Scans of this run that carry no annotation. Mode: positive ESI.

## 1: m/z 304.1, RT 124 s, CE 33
High: 286.9 | Mid: 199.1

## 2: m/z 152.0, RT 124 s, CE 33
High: 123.0,135.0 | Mid: 124.0,133.0,134.3,152.1 | Low: 88.9,107.0,109.0

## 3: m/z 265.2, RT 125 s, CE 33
High: 177.0,248.2 | Mid: 89.0,114.0,115.0,152.1,206.1,249.1 | Low: 178.0,207.1

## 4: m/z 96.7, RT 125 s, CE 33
High: 95.9,97.0

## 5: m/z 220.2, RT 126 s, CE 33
High: 90.0,202.1 | Mid: 184.0 | Low: 71.8,116.0,174.2,203.2

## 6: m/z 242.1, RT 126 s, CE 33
High: 112.0,152.9,224.0 | Mid: 223.0,225.0 | Low: 171.0,195.1,196.0

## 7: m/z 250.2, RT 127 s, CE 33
High: 83.9 | Low: 81.9

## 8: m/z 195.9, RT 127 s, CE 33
High: 163.9 | Mid: 163.2,177.2,178.1,181.6 | Low: 179.1

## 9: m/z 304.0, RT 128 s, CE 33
High: 286.8 | Mid: 199.2,286.2 | Low: 111.1,285.2

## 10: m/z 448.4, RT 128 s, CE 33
High: 259.1,284.2,301.2,319.3,406.3,430.4,431.4 | Mid: 260.2,302.2,388.3

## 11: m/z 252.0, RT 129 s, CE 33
High: 235.0 | Low: 139.0

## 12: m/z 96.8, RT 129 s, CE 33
High: 95.8,97.0

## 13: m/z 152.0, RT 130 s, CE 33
High: 105.0,122.9,134.8 | Mid: 124.1,133.0,152.1 | Low: 89.0,106.0,132.4

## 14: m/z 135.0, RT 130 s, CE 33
High: 89.0,135.0 | Low: 107.0,115.9,117.1

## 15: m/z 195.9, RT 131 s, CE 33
High: 163.9 | Mid: 177.0,178.0 | Low: 179.0,181.9

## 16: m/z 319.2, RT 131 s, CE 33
High: 277.2,284.2,302.2 | Mid: 278.2,285.2,301.2,303.1

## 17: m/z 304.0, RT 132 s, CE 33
High: 286.3,287.0 | Mid: 199.1

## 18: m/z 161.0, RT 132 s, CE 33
High: 144.0

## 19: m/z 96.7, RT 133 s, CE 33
High: 95.8,96.9

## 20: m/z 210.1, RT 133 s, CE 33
High: 192.1,193.0 | Mid: 191.1 | Low: 178.0

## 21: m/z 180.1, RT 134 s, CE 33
High: 133.0,134.0,163.0 | Mid: 132.0,135.0,161.0,161.9 | Low: 122.9,148.0,150.9

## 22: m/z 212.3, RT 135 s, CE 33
High: 193.0,194.1 | Mid: 192.0,195.0

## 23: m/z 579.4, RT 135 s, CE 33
High: 174.1,190.1,210.1,352.1,560.4,561.2 | Mid: 172.1,192.2,209.2,351.4

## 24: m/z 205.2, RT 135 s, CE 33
High: 188.1 | Low: 187.3

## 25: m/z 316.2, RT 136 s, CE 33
High: 102.0 | Mid: 123.0,184.2 | Low: 115.0,128.1,133.1,255.1

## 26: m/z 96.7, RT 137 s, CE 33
High: 95.9,96.9

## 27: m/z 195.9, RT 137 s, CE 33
High: 163.9 | Mid: 177.0,181.7 | Low: 178.0

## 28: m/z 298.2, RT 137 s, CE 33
High: 135.9 | Mid: 162.9 | Low: 137.0,145.0

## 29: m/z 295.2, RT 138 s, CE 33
High: 223.7,261.7 | Mid: 193.1,232.6,250.5,276.6,277.2 | Low: 122.9,143.2,251.4

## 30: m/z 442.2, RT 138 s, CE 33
High: 335.0,392.0 | Mid: 163.0,216.2,284.6,291.4,336.0 | Low: 184.2,347.8,392.9

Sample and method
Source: Nicotiana tabacum
Strain: White Burley
Material: leaf
Method: LC-MS positive ion mode, Thermo LTQ
Project: M-CMV infected Nicotiana tabacum
